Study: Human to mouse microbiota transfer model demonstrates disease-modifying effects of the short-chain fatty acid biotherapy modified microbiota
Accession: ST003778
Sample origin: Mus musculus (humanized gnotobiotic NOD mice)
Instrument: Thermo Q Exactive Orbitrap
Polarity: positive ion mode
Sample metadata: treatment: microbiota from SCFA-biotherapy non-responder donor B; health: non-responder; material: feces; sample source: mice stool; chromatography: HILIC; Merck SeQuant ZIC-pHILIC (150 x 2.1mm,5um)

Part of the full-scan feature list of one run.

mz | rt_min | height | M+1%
410.1665 | 12.90 | 2.7e6 | -
256.1181 | 12.90 | 2.5e6 | -
228.0984 | 12.90 | 2.2e6 | -
387.1769 | 12.90 | 1.9e6 | -
432.1483 | 12.90 | 1.4e6 | -
178.5821 | 12.90 | 1.2e6 | -
391.1867 | 12.92 | 2.7e6 | -
350.0961 | 12.92 | 1.8e6 | -
140.0343 | 12.92 | 1.0e6 | -
202.1079 | 12.93 | 3.5e6 | -
350.1449 | 12.93 | 1.1e6 | -
366.1391 | 12.93 | 1.1e6 | -
352.1851 | 12.93 | 1.1e6 | -
447.1730 | 12.93 | 1.1e6 | -
176.0842 | 12.93 | 1.0e6 | -
269.1131 | 12.95 | 3.6e6 | -
129.1024 | 12.95 | 2.5e6 | -
275.0743 | 12.95 | 1.6e6 | -
205.0916 | 12.95 | 1.3e6 | -
227.0645 | 12.96 | 3.8e6 | -
246.0975 | 12.96 | 3.7e6 | -
146.1299 | 12.96 | 3.4e6 | -
344.1342 | 12.96 | 2.7e6 | -
356.1569 | 12.96 | 2.6e6 | -
237.0973 | 12.96 | 2.0e6 | -
147.1152 | 12.96 | 1.9e6 | -
396.1872 | 12.96 | 1.5e6 | -
330.1509 | 12.96 | 1.4e6 | -
702.4969 | 12.96 | 1.1e6 | -
238.1288 | 12.96 | 1.1e6 | -
352.1607 | 12.98 | 2.6e6 | -
297.1187 | 12.98 | 1.9e6 | -
254.1238 | 12.98 | 1.3e6 | -
314.2080 | 12.98 | 1.3e6 | -
308.1606 | 12.98 | 9.7e5 | -
161.0922 | 12.99 | 3.6e6 | -
233.1135 | 12.99 | 2.6e6 | -
345.0463 | 12.99 | 2.2e6 | -
231.0978 | 12.99 | 2.0e6 | -
319.1617 | 12.99 | 2.0e6 | -
332.1933 | 12.99 | 1.8e6 | -
119.0493 | 12.99 | 1.5e6 | -
226.0455 | 12.99 | 1.4e6 | -
291.1396 | 12.99 | 1.3e6 | -
289.1521 | 12.99 | 1.3e6 | -
397.1603 | 12.99 | 1.1e6 | -
380.1556 | 12.99 | 1.0e6 | -
160.1850 | 13.01 | 3.5e6 | -
160.1622 | 13.01 | 3.4e6 | -
135.0849 | 13.01 | 2.2e6 | -
275.1359 | 13.01 | 1.9e6 | -
329.1710 | 13.01 | 1.8e6 | -
203.1032 | 13.01 | 1.6e6 | -
329.1473 | 13.01 | 1.5e6 | -
88.0758 | 13.01 | 1.4e6 | -
264.0960 | 13.01 | 1.0e6 | -
323.0643 | 13.02 | 4.7e6 | 19
261.1085 | 13.02 | 1.4e6 | -
183.0770 | 13.02 | 1.2e6 | -
208.1815 | 13.02 | 1.2e6 | -
470.1877 | 13.04 | 4.8e6 | 35
347.1246 | 13.04 | 3.5e6 | -
348.1448 | 13.04 | 2.1e6 | -
418.1965 | 13.04 | 1.7e6 | -
273.1077 | 13.04 | 1.5e6 | -
321.1479 | 13.04 | 1.3e6 | -
147.0768 | 13.04 | 1.2e6 | -
234.0779 | 13.05 | 4.2e6 | -
192.1090 | 13.05 | 4.1e6 | -
123.0443 | 13.05 | 2.5e6 | -
147.0443 | 13.05 | 1.5e6 | -
476.2362 | 13.05 | 1.4e6 | -
288.1444 | 13.05 | 1.2e6 | -
314.1836 | 13.05 | 1.1e6 | -
270.1200 | 13.05 | 1.1e6 | -
406.1301 | 13.05 | 1.0e6 | -
204.0638 | 13.07 | 1.1e6 | -
218.1394 | 13.08 | 4.2e6 | -
349.1111 | 13.08 | 2.7e6 | -
400.1721 | 13.08 | 1.8e6 | -
204.0978 | 13.08 | 1.5e6 | -
127.0687 | 13.08 | 1.5e6 | -
144.1022 | 13.08 | 1.1e6 | -
305.0848 | 13.10 | 2.0e6 | -
260.1493 | 13.10 | 1.5e6 | -
335.1356 | 13.10 | 1.1e6 | -
220.0823 | 13.11 | 3.7e6 | -
287.1239 | 13.11 | 3.2e6 | -
198.0766 | 13.11 | 2.7e6 | -
188.1035 | 13.11 | 2.3e6 | -
202.0957 | 13.11 | 2.2e6 | -
282.1545 | 13.11 | 2.0e6 | -
302.0869 | 13.11 | 1.5e6 | -
302.1226 | 13.11 | 1.3e6 | -
182.0944 | 13.11 | 1.2e6 | -
434.1665 | 13.13 | 1.4e6 | -
275.0965 | 13.13 | 1.2e6 | -
385.1727 | 13.14 | 9.9e5 | -
298.1019 | 13.16 | 2.2e6 | -
430.1575 | 13.16 | 1.4e6 | -
